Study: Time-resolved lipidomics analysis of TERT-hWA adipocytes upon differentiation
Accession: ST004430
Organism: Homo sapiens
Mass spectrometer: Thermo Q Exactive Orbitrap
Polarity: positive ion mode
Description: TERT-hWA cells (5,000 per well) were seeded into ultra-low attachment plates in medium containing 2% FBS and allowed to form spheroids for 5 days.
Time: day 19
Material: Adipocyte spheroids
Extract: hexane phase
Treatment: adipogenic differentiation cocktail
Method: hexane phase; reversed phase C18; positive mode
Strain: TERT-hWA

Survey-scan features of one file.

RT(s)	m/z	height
1009	442.303	5.3e4
1012	554.463	8.6e4
1012	271.033	5.4e4
1012	304.300	4.9e4
1012	359.859	4.3e4
1015	755.617	1.2e5
1015	549.489	7.1e4
1015	394.302	5.7e4
1015	253.216	4.9e4
1018	750.662	1.6e5
1018	699.597	8.8e4
1018	819.649	8.4e4
1018	409.372	5.7e4
1018	271.115	5.3e4
1018	476.905	4.7e4
1020	859.677	6.6e4
1020	380.280	6.4e4
1020	434.781	6.3e4
1020	293.173	5.4e4
1020	381.341	4.4e4
1023	874.787	2.5e5
1023	863.635	1.7e5
1023	257.190	6.9e4
1023	274.201	5.4e4
1026	804.707	2.5e5
1026	860.771	1.4e5
1026	519.441	1.1e5
1026	846.756	9.5e4
1026	906.777	7.3e4
1026	694.833	7.1e4
1026	861.694	5.9e4
1026	299.258	5.0e4
1026	268.175	4.8e4
1028	871.679	1.9e5
1028	885.694	1.8e5
1028	760.823	1.5e5
1028	918.811	1.2e5
1028	393.288	7.5e4
1028	340.930	7.2e4
1031	315.178	1.0e5
